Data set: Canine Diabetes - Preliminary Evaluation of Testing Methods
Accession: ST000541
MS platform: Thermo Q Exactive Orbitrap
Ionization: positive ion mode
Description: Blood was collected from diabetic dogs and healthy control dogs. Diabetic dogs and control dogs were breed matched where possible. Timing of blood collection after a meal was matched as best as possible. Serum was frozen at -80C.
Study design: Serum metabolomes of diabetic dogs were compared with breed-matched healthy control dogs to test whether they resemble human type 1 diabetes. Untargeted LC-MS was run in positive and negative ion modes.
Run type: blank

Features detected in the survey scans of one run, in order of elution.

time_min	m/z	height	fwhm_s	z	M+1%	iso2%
13.60	457.3028	1.4e5	2	-	-	-
13.60	248.6013	1.1e5	2	-	-	-
13.60	88.5089	9.6e4	5	-	-	-
13.60	174.9566	8.7e4	171	-	-	-
13.60	181.9956	8.7e4	3	-	-	-
13.60	271.2260	8.1e4	2	-	-	-
13.60	110.8974	7.7e4	2	-	-	-
13.60	430.2918	2.1e5	2	1	22	-
13.61	91.0084	2.7e5	3	-	-	-
13.61	70.9910	1.6e5	4	-	-	-
13.61	92.5031	2.4e5	13	-	-	-
13.61	193.5035	1.8e5	67	-	-	-
13.61	111.0543	1.2e5	5	-	-	-
13.61	92.0062	9.0e4	2	-	-	-
13.62	114.5160	1.2e5	78	-	-	-
13.63	82.0221	1.0e5	12	-	-	-
13.63	322.2943	7.4e4	8	-	-	-
13.63	84.0574	6.4e4	3	-	-	-
13.63	269.2080	2.9e5	2	1	16	-
13.63	264.2526	9.2e4	2	-	-	-
13.64	247.2260	3.6e5	2	1	16	-
13.64	112.0503	9.2e4	3	-	-	-
13.64	113.0704	1.3e5	2	-	-	-
13.64	92.0062	1.0e5	1	-	-	-
13.64	103.0863	9.1e4	1	-	-	-
13.65	91.0084	2.7e5	4	-	-	-
13.65	70.9910	1.5e5	6	-	-	-
13.65	410.3467	6.2e4	4	-	-	-
13.65	92.0060	7.2e4	1	-	-	-
13.66	131.0223	1.4e5	81	-	-	-
13.67	394.3288	6.7e4	2	-	-	-
13.67	110.8966	1.0e5	1	-	-	-
13.67	88.5089	9.0e4	18	-	-	-
13.67	84.0575	7.7e4	2	-	-	-
13.67	111.1423	1.2e5	3	-	-	-
13.68	85.0760	2.0e5	1	-	-	-
13.68	110.8996	8.4e4	2	-	-	-
13.68	282.2783	1.5e5	2	-	-	-
13.68	240.2314	1.4e5	9	1	11	-
13.68	322.2712	7.0e4	2	-	-	-
13.68	251.1272	6.3e4	2	-	-	-
13.69	74.0600	4.4e5	66	-	-	-
13.69	300.2892	8.2e4	3	-	-	-
13.69	406.7474	8.2e4	5	-	-	-
13.70	84.0576	7.4e4	2	-	-	-
13.71	211.2052	1.1e5	9	-	-	-
13.71	111.0542	1.3e5	11	-	-	-
13.71	357.2993	7.4e4	3	-	-	-
13.71	91.0082	2.9e5	3	-	-	-
13.71	99.0137	1.5e5	7	-	-	-
13.72	92.5031	2.4e5	5	-	-	-
13.73	271.2262	6.3e4	7	-	-	-
13.73	110.8968	9.4e4	4	-	-	-
13.73	92.0063	9.0e4	7	-	-	-
13.74	91.0084	2.9e5	5	-	-	-
13.75	258.2786	6.9e4	2	-	-	-
13.75	70.9910	1.4e5	2	-	-	-
13.75	102.0094	7.9e4	16	-	-	-
13.77	255.2313	7.2e4	3	-	-	-
13.78	110.9885	2.5e5	8	-	-	-
13.78	84.0575	7.5e4	2	-	-	-
13.78	256.2628	6.8e4	3	-	-	-
13.78	279.1009	4.4e5	2	1	23	-
13.78	92.5031	2.2e5	1	-	-	-
13.78	251.0695	2.1e5	3	1	19	-
13.78	316.3201	1.4e5	3	-	-	-
13.78	347.1246	1.1e5	2	-	-	-
13.78	325.1423	8.9e4	2	-	-	-
13.79	149.9878	8.9e4	89	-	-	-
13.79	111.1424	7.2e4	2	-	-	-
13.79	70.9910	1.3e5	3	-	-	-
13.79	110.8995	6.2e4	1	-	-	-
13.79	82.0220	8.5e4	1	-	-	-
13.80	207.5009	9.3e4	33	-	-	-
13.80	267.1949	7.0e4	2	-	-	-
13.80	91.0055	1.1e5	7	-	-	-
13.80	84.0576	7.8e4	2	-	-	-
13.80	354.9312	7.3e4	44	-	-	-
13.81	85.0760	2.8e5	1	-	-	-
13.81	92.0063	1.0e5	4	-	-	-
13.81	398.7608	9.4e4	10	-	-	-
13.82	70.9910	1.2e5	2	-	-	-
13.82	110.8973	6.3e4	2	-	-	-
13.82	271.2262	6.1e4	3	-	-	-
13.84	111.1420	7.9e4	2	-	-	-
13.84	343.7867	6.9e4	6	-	-	-
13.84	91.0084	2.9e5	2	-	-	-
13.84	92.5032	2.3e5	4	-	-	-
13.85	91.0274	1.3e5	3	-	-	-
13.86	92.5031	2.3e5	1	-	-	-
13.86	92.0060	9.2e4	4	-	-	-
13.87	82.0221	9.5e4	3	-	-	-
13.87	357.2998	6.8e4	4	-	-	-
13.88	138.5411	6.3e4	1	-	-	-
13.88	92.5032	2.2e5	3	-	-	-
13.88	149.0229	7.1e4	4	-	-	-
13.88	423.2734	6.6e4	2	-	-	-
13.88	445.2549	1.7e5	2	1	31	-
13.88	84.0576	9.0e4	4	-	-	-
13.88	297.0819	8.1e4	2	-	-	-
